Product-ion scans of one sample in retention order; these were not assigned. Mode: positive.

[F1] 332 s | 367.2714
strong (>30%): 137.0575 197.1997 281.2556
medium (5-30%): 97.9943 121.0625 140.9596 163.0757 169.0511 179.0883 181.0218 181.0994 185.1304 188.9114 191.0263 199.0248 222.1022 224.9438 231.8979 249.0862 251.9054 253.0596 282.2714 283.1253 284.1711 321.1815 321.2065 335.2097 365.1841

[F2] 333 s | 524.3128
strong (>30%): 404.2714 464.2968 465.3002 524.3203
medium (5-30%): 132.1019 159.1175 210.0417 224.9348 235.9921 249.1176 255.1121 268.1063 292.1949 304.2614 321.2492 322.2702 326.9064 327.1656 353.2759 376.1732 390.2487 407.2292 422.8057 445.1257 483.2542 493.1660 499.0883 522.3176

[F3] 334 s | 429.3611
strong (>30%): 116.0698 158.0785 370.2929 429.3651
medium (5-30%): 99.0429 112.0761 118.0768 119.0845 121.0975 130.1364 143.0869 163.0044 181.0110 185.0470 188.9136 199.0443 209.0477 219.0900 219.2153 229.0757 231.1582 284.1072 300.2373 306.2851 309.3123 345.0423 352.2795 403.1708

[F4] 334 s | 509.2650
strong (>30%): 509.2681
medium (5-30%): 132.0916 241.2057 241.8770 251.1824 259.0754 267.9563 283.1553 294.1133 299.9442 310.2686 323.2430 324.1593 326.9423 361.1673 369.0964 375.1893 377.1657 388.0578 406.7874 421.2478 446.1002 461.2073 475.3589 492.2380 507.2494 507.2917 507.3261

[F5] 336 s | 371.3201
strong (>30%): 268.2627
medium (5-30%): 98.0337 109.1043 123.0434 129.1258 175.0159 175.1076 179.0669 185.1390 189.1357 191.0427 211.2020 241.0976 250.9109 259.1150 269.2642 270.2711 322.1567 323.1711 324.1750 325.1626 326.1654 327.1546 334.1569 336.1758 337.1556 338.1492 354.1835

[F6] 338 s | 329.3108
strong (>30%): 268.2621 269.2655
medium (5-30%): 93.0716 95.0927 108.9942 131.0805 134.1077 135.0543 152.9551 153.0166 163.9971 164.0659 171.1172 174.1348 183.1138 189.0073 192.8047 193.2001 211.2088 218.9725 224.0643 226.9064 229.1845 270.2646 289.1448 298.1721 308.1657 314.1231

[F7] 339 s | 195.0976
strong (>30%): 95.0505 121.0291
medium (5-30%): 93.0390 96.0518 97.9688 106.0392 106.0618 120.9487 122.0306 129.0717 149.0535 150.0644 161.0337
weak (<5%): 95.0829

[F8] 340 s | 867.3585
strong (>30%): 453.1675
medium (5-30%): 454.1685 455.1684
weak (<5%): 437.1846 453.2433 456.1733

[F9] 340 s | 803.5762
strong (>30%): 137.0956 213.1567 291.1884 389.2310 437.1911 439.2005 463.3948 599.4735 617.4945 618.4875 618.4940 653.5223 655.5138 671.5218 677.5115 689.5315 731.5593
medium (5-30%): 315.2260 321.2765 345.3234 365.2995 369.2690 438.2028 481.4054 635.5079 654.5112 713.5352 750.5769

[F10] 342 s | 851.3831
strong (>30%): 437.1949
medium (5-30%): 105.0741 142.0272 180.0644 199.0725 226.9438 258.1122 294.9434 301.1486 378.9072 412.7946 417.2260 431.2614 436.2276 438.1934 439.1874 439.2625 440.1936 447.9098 457.7946 480.2882 481.2526 540.1233 551.2297 598.2208 707.3691 709.2177 806.3459

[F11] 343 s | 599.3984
strong (>30%): 109.1008 123.0787 165.0907 167.1059 203.1404 207.1334 221.1491 223.1495 235.1736 314.2253 507.3461
medium (5-30%): 119.0824 143.0942 157.1016 163.1122 171.1158 173.1294 233.1500 249.1591 281.1906 287.1961 288.1994 309.2130 311.1945 313.2155 352.2359 364.2355 597.2575

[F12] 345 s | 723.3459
strong (>30%): 723.3566
medium (5-30%): 119.0828 121.0979 133.0591 163.0686 311.2416 346.1610 359.2197 361.2179 373.1658 388.3024 410.0267 457.6982 463.2486 464.2658 475.2306 482.8360 508.1925 509.2833 527.7866 545.1615 562.3047 565.7504 568.2051 569.1733 683.2842 720.8426 721.3824

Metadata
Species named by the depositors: Scleractinia
Mass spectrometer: maXis
Preparation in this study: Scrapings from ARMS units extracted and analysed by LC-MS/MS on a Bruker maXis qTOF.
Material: ARMS unit scrapings
Setting: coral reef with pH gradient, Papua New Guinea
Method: maXis qTOF LC-MS
Project: Papua New Guinea pH gradient ARMS
Keywords: marine, coral, ARMS
Accession: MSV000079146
